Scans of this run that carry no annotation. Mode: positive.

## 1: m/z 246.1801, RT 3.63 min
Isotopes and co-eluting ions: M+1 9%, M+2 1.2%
strong (>30%): 85.031
weak (<5%): 60.083

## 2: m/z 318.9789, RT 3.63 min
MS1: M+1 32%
strong (>30%): 85.031 86.036
medium (5-30%): 57.072 59.062 60.078 65.954 81.995 83.097 84.085 88.111 100.040 112.074 128.986 144.110 145.116 155.033 163.057 168.962 182.935 184.955 187.098 188.097

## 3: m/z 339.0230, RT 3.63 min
strong (>30%): 67.056 69.073 81.070 83.088 95.089 212.974 256.972
medium (5-30%): 43.055 55.057 57.035 59.063 71.085 77.037 79.057 85.104 93.072 98.983 107.090 109.103 121.100 135.123 203.963

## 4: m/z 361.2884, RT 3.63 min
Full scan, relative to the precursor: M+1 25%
strong (>30%): 55.020 67.057 69.075 77.013 77.966 79.056 81.073 83.051 91.060 95.090 111.099 113.871 116.000 117.054 119.088 128.002 129.064 182.983 184.927 185.949 210.975 228.991

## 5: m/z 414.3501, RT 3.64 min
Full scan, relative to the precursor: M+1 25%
strong (>30%): 84.082 129.106 130.090 147.119 187.118 204.144 396.328 414.356
medium (5-30%): 141.101 163.045 189.008 204.858 211.210 215.915 231.078 251.971 259.226 263.974 274.975 279.095 281.985 332.053

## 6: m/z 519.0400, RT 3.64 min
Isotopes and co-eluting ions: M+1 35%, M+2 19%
strong (>30%): 207.999 368.995 386.994 414.345 429.016 459.010
medium (5-30%): 120.998 204.136 224.130 225.057 238.227 243.784 312.259 369.765 370.987 372.320 374.030 379.390 443.191 461.830 489.225 496.682

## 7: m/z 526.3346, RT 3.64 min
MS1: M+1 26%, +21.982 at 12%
strong (>30%): 341.313
medium (5-30%): 57.071 88.041 106.053 155.017 173.025 267.277 339.301 340.309 354.307 421.291 519.252
weak (<5%): 59.059 60.045 70.028 83.059 85.103 86.904 89.035 97.103 137.125 170.985

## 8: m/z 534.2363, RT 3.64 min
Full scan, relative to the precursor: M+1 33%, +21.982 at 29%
strong (>30%): 341.315 429.182
medium (5-30%): 106.054 133.098 143.021 145.019 223.140 223.981 230.186 258.206 279.988 293.189 294.256 315.022 354.315 358.188 371.708 384.948 387.265 421.268 447.212 467.653

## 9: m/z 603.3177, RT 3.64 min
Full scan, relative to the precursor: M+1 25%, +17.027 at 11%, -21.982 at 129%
strong (>30%): 69.070 91.088 153.809 203.763 250.227 269.243 274.850 280.889 331.262 361.237 368.841 385.180 397.658 401.253 429.208 449.837 452.963 460.734 473.797 511.026 523.607 527.731

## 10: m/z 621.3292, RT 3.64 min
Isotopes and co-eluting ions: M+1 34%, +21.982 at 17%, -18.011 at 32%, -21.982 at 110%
strong (>30%): 283.025 339.296 361.285
medium (5-30%): 103.018 116.949 123.087 159.868 169.092 171.128 184.087 240.075 246.175 269.236 288.252 294.902 331.290 335.092 335.769 355.922 388.356 415.925 458.312

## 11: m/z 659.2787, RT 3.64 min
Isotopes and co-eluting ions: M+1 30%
strong (>30%): 361.293 479.199
medium (5-30%): 42.926 70.917 94.034 154.987 200.823 256.882 308.143 311.385 321.014 332.324 339.291 343.187 344.871 367.081 374.833 424.890 497.309 500.391 502.951 545.349

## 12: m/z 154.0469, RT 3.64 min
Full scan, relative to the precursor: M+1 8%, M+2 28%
strong (>30%): 91.056 118.071 119.076
medium (5-30%): 65.039 117.057
weak (<5%): 61.937 68.036 70.070 81.054 82.046 92.067 101.042 102.049 104.052 120.058 137.018 154.048

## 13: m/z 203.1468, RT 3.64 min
strong (>30%): 86.099 119.076 120.083 157.048
medium (5-30%): 44.051 69.073 91.056 92.067 118.069 140.020 156.044
weak (<5%): 43.046 71.022 72.070 78.019 82.999 84.046 85.000 101.008 102.050 130.071 144.018

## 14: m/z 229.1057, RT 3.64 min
strong (>30%): 183.097
medium (5-30%): 40.962 56.968 115.056 119.067 120.084 128.996 142.073 157.047 168.081 229.109
weak (<5%): 55.035 65.012 69.071 72.050 75.946 84.087 86.105 100.994 101.995 105.064 115.979

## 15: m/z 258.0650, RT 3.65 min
strong (>30%): 98.979
medium (5-30%): 74.008 81.043 85.030 140.010 147.964 154.044 155.031 157.025
weak (<5%): 100.914 115.008 120.961 125.959 127.040 128.008 133.962 156.107 159.038 159.206 161.897 186.029 206.157

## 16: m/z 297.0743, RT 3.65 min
strong (>30%): 59.047 79.885 98.980 121.029 149.022 167.892 188.051 189.093 199.923 202.949 203.260 205.166 206.884 207.864 210.080 212.067 213.753 214.956 216.771 233.920 252.205 279.125

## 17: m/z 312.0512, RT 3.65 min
strong (>30%): 198.983
medium (5-30%): 57.070 59.050 79.065 84.942 93.089 98.976 114.952 127.070 129.108 149.029 154.044 179.127 182.990 183.990 194.010 196.978 200.063 203.192 215.789 222.015 277.217

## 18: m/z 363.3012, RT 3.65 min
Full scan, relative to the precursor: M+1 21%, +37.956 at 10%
strong (>30%): 69.076 95.089 96.036 114.098 121.106 148.082 153.093 163.203 182.952 194.206 198.846 198.987 211.991 221.981 222.989 223.983 224.257 225.979 230.094 230.197 240.001 285.207

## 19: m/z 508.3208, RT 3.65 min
strong (>30%): 148.998 159.194 182.083 185.177 191.793 213.165 214.783 222.922 242.157 279.147 296.130 306.864 308.027 308.977 309.949 319.907 321.072 384.954 426.009 447.991 464.074 475.904

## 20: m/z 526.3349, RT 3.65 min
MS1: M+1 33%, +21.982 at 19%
strong (>30%): 341.315
medium (5-30%): 88.040 106.053 155.015 339.296 340.309 354.312 421.294
weak (<5%): 42.035 60.046 95.089 97.100 128.118 134.948 137.131 145.074 151.091 173.025 200.061 260.070 267.284 376.015

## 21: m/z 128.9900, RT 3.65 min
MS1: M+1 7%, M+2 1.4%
strong (>30%): 56.051 56.970 68.052 82.058 83.065 84.083
medium (5-30%): 41.039 42.033 43.932 44.048 46.920 47.950 49.998 55.054 61.970 63.070 65.019 69.059 70.068 74.938 77.935 79.056

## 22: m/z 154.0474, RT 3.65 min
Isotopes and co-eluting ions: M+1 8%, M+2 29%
strong (>30%): 91.058 118.068 119.078
medium (5-30%): 102.048 104.053 117.063
weak (<5%): 65.039 137.018 154.046

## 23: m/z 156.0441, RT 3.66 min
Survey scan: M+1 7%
strong (>30%): 91.057 118.066 119.076
medium (5-30%): 83.062 93.046 102.049 110.075 117.063
weak (<5%): 56.050 56.967 65.041 82.054 85.077 90.050 92.064 95.063 104.052 127.016 129.052 156.046

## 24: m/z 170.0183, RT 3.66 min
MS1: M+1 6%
strong (>30%): 56.966
medium (5-30%): 100.995 110.075 124.092
weak (<5%): 81.074 82.983 91.061 93.062 118.071 119.081

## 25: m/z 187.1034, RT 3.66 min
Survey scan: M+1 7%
strong (>30%): 56.965
medium (5-30%): 43.039 46.056 56.052 59.968 70.069 81.046 83.065 85.028 85.946 88.025 100.990 113.007 116.051 119.009 119.157 121.998 123.940 143.066 159.077 164.203 172.073

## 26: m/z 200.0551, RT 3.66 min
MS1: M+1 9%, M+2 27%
strong (>30%): 118.069 119.078 154.048
medium (5-30%): 91.057
weak (<5%): 98.979

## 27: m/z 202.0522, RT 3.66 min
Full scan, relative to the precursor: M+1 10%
strong (>30%): 118.069 119.078 156.044
medium (5-30%): 91.057 154.048
weak (<5%): 139.017 143.012

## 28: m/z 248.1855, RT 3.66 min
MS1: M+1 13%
strong (>30%): 85.032 86.036 87.035 118.069 119.076 156.044
medium (5-30%): 60.083 91.057 104.055
weak (<5%): 84.086 115.018 129.050 143.016 146.110 177.071

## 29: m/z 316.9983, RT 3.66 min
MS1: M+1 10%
strong (>30%): 147.085 184.952 198.965 226.961
medium (5-30%): 44.974 60.058 85.026 86.035 87.031 98.966 112.924 119.084 154.940 156.959 174.034 191.986 194.965 202.967 210.967 216.978 238.966 244.988

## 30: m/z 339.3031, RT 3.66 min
strong (>30%): 57.072 69.070 74.934 83.087 97.105 98.979 191.992 238.004 256.975
medium (5-30%): 43.055 55.060 67.056 71.087 79.056 81.077 81.998 93.074 95.085 107.087 109.105 123.119 339.306

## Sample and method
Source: Homo sapiens
MS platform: ABI Sciex 6600 TripleTOF
Genotype: wild type
Material: breast cancer cells
Strain: MCF-7
Run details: chromatography: Reversed phase; ACQUITY UPLC BEH Amide (100 x 2.1mm,1.7um); sample source: MCF-7 cell
Dataset: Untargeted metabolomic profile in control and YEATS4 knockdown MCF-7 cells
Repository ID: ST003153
